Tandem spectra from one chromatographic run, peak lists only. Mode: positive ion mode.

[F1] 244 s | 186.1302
#ProductMz,norm. int.
75.023,0.04
77.006,0.10
89.038,0.04
121.069,0.08
122.068,0.05
127.091,0.06
145.103,0.26
163.115,0.96
164.115,0.18
181.127,0.39
186.130,1.00

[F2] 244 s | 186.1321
#ProductMz,norm. int.
79.021,0.05
107.053,0.05
115.059,0.05
127.093,0.08
145.099,0.13
146.099,0.04
163.114,1.00
164.113,0.12
177.022,0.08
181.126,0.33
183.128,0.05
186.130,0.86

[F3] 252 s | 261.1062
#ProductMz,norm. int.
161.019,0.08
169.085,0.17
179.099,0.04
219.018,0.07
261.110,1.00

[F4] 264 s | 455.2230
#ProductMz,norm. int.
177.012,0.07
211.089,0.18
245.130,0.11
246.148,0.12
266.185,0.09
267.114,0.11
354.978,0.11
409.252,0.10
415.118,0.06
418.085,0.09
439.272,0.08
449.017,0.06
455.220,1.00

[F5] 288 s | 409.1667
#ProductMz,norm. int.
101.061,0.10
167.027,0.07
173.099,0.07
175.107,0.09
221.152,0.06
238.978,0.07
245.134,0.08
251.085,0.05
261.168,0.07
275.192,0.04
289.109,0.05
295.189,0.05
301.064,0.05
307.227,0.06
334.200,0.06
366.139,0.04
369.119,0.06
390.711,0.04
391.203,0.08
409.163,1.00

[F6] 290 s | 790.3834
#ProductMz,norm. int.
85.030,0.04
105.070,0.43
121.060,0.07
129.056,0.04
219.103,0.05
265.116,0.05
267.124,0.13
268.124,0.10
281.099,0.08
387.180,1.00
388.178,0.25
389.188,0.11
404.204,0.40
405.216,0.06
409.168,0.31
410.164,0.06

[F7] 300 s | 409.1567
#ProductMz,norm. int.
230.238,0.11
281.148,0.07
335.134,0.09
407.240,0.06
409.162,1.00

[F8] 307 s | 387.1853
#ProductMz,norm. int.
105.067,0.06
113.059,0.22
119.049,1.00
120.050,0.10
131.067,0.25
147.064,0.07
182.100,0.06
201.141,0.04
215.110,0.08
249.111,0.47
267.121,0.62
268.123,0.09
283.175,0.05
321.056,0.04
331.142,0.08
340.091,0.05
385.261,0.08

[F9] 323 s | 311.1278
#ProductMz,norm. int.
127.146,0.16
176.109,0.58
209.112,0.51
251.125,0.46
253.295,0.54
268.272,1.00
293.222,0.46
294.283,0.49
309.173,0.55

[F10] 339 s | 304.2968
#ProductMz,norm. int.
91.054,0.15
157.076,0.06
178.091,0.03
179.187,0.08
202.999,0.04
212.230,0.18
212.253,0.12
213.245,0.04
214.044,0.01
243.096,0.06
265.020,0.05
270.207,0.05
284.283,0.04
285.292,0.03
285.325,0.02
299.031,0.05
301.910,0.02
302.310,0.07
304.300,1.00

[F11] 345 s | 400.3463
#ProductMz,norm. int.
97.070,0.04
113.096,0.04
281.246,0.69
282.248,0.13
296.289,0.09
297.296,0.13
304.901,0.03
355.149,0.08
392.168,0.03
398.277,0.03
400.345,1.00

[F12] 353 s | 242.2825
#ProductMz,norm. int.
95.086,0.14
109.098,0.09
121.103,0.11
183.060,0.19
242.281,1.00

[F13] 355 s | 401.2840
#ProductMz,norm. int.
123.037,0.07
169.074,0.05
179.072,0.11
234.070,0.04
281.238,0.05
296.292,0.47
297.188,0.11
297.298,0.27
300.335,0.02
350.197,0.05
357.983,0.02
371.149,0.07
383.291,0.06
399.176,0.16
399.357,0.06
401.288,1.00

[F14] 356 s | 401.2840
#ProductMz,norm. int.
251.070,0.04
281.969,0.03
296.293,0.50
297.298,0.09
341.203,0.03
381.343,0.04
385.194,0.02
395.957,0.04
399.173,0.14
399.287,0.03
399.362,0.08
401.286,1.00

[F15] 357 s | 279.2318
#ProductMz,norm. int.
93.070,0.20
95.083,0.19
107.086,0.08
123.120,0.17
135.127,0.12
167.105,0.15
183.030,0.15
195.150,0.18
244.223,0.18
245.035,0.18
262.221,0.11
279.229,1.00

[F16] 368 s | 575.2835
#ProductMz,norm. int.
89.055,0.02
147.078,0.03
160.084,0.04
175.100,0.04
175.134,0.03
219.053,0.03
228.133,0.03
251.081,0.06
323.156,0.03
333.105,0.04
340.238,0.05
378.901,0.02
385.098,0.03
401.225,0.03
452.169,0.03
477.007,0.03
495.315,0.03
507.285,0.03
537.366,0.02
543.395,0.02
573.276,0.04
575.284,1.00

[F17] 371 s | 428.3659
#ProductMz,norm. int.
309.278,1.00
310.282,0.24
311.280,0.05

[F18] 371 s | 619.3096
#ProductMz,norm. int.
227.923,0.03
245.937,0.02
248.915,0.02
254.924,0.03
269.935,0.03
274.929,0.03
285.944,0.02
287.953,0.02
289.943,0.03
309.128,0.02
331.952,0.04
393.972,0.03
413.976,0.05
455.992,0.04
457.972,0.02
475.988,0.04
477.972,0.02
499.360,0.08
500.360,0.03
539.428,0.02
539.997,0.06
619.308,1.00

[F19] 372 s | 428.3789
#ProductMz,norm. int.
309.279,1.00
310.284,0.17

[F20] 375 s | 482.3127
#ProductMz,norm. int.
89.056,0.06
164.130,0.06
184.047,0.08
205.071,0.05
227.206,0.06
244.088,0.09
270.911,0.06
283.216,0.06
283.262,0.68
284.262,0.12
285.274,0.12
327.211,0.06
361.197,0.04
384.346,0.04
401.155,0.04
402.376,0.05
434.176,0.09
437.230,0.04
463.332,0.03
480.231,0.03
480.310,0.04
482.311,1.00

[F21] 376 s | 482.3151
#ProductMz,norm. int.
117.091,0.07
137.059,0.04
137.097,0.08
161.097,0.06
191.182,0.05
244.086,0.11
283.265,1.00
284.267,0.23
289.137,0.05
293.206,0.06
295.081,0.05
309.283,0.12
337.195,0.06
338.110,0.04
348.260,0.06
421.268,0.05
433.190,0.05
476.001,0.04
482.313,0.83

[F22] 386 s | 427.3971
#ProductMz,norm. int.
324.326,1.00
325.329,0.16

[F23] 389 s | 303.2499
#ProductMz,norm. int.
97.105,0.23
173.130,0.17
193.192,0.17
211.208,1.00
212.206,0.33
213.149,0.25
229.213,0.14
238.947,0.24
285.238,0.98
286.256,0.16

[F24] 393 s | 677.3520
#ProductMz,norm. int.
89.060,0.05
90.062,0.04
133.080,0.04
189.110,0.03
207.022,0.04
236.083,0.04
266.200,0.04
278.216,0.03
279.147,0.03
282.244,0.04
305.200,0.04
306.226,0.04
377.242,0.03
379.188,0.04
387.193,0.05
533.320,0.03
533.363,0.03
557.408,0.13
558.402,0.06
562.221,0.03
573.378,0.04
677.354,1.00

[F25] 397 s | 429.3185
#ProductMz,norm. int.
157.098,0.01
216.965,0.01
227.056,0.01
261.180,0.01
283.253,0.01
291.061,0.01
311.295,0.10
311.366,0.01
312.294,0.06
324.327,0.08
325.323,0.02
338.337,0.01
347.245,0.01
347.310,0.01
370.954,0.01
371.145,0.01
381.027,0.01
410.307,0.01
427.210,0.10
427.383,0.02
429.316,1.00

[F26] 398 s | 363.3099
#ProductMz,norm. int.
99.117,0.16
107.068,0.04
111.109,0.17
128.149,0.09
133.085,0.13
169.119,0.11
177.107,0.20
178.084,0.08
195.127,0.22
201.990,0.03
260.942,0.05
363.314,1.00

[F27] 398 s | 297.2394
#ProductMz,norm. int.
123.117,0.15
183.132,0.03
257.164,0.08
257.248,0.13
263.234,0.10
297.239,1.00

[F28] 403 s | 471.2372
#ProductMz,norm. int.
168.044,0.05
173.129,0.09
223.143,0.05
281.133,0.05
296.252,0.05
311.196,0.04
317.210,0.07
323.290,0.07
363.352,0.04
367.285,0.05
369.134,0.04
381.236,0.06
389.916,0.04
391.283,0.10
392.334,0.06
397.270,0.06
411.210,0.08
435.300,0.05
436.102,0.06
451.258,0.06
469.246,0.04
471.239,1.00

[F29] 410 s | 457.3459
#ProductMz,norm. int.
89.056,0.11
103.050,0.10
104.048,0.11
270.242,0.04
283.158,0.03
283.268,0.11
288.253,0.04
333.215,0.11
387.274,0.09
391.289,0.07
399.218,0.12
411.297,0.06
414.166,0.09
421.366,0.05
429.201,0.09
441.379,0.05
457.351,1.00

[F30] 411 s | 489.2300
#ProductMz,norm. int.
99.083,0.12
105.070,1.00
106.075,0.30
111.043,0.12
197.100,0.08
228.152,0.08
229.141,0.12
233.136,0.12
244.174,0.07
249.115,0.20
265.107,0.13
267.193,0.16
287.166,0.10
305.937,0.10
345.217,0.10
369.161,0.10
370.161,0.11
383.156,0.29
399.791,0.10
444.180,0.10
487.368,0.45

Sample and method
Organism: Homo sapiens
Instrument: maXis
Preparation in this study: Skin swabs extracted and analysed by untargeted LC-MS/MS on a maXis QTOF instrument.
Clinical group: healthy
Material: skin swab
Dataset: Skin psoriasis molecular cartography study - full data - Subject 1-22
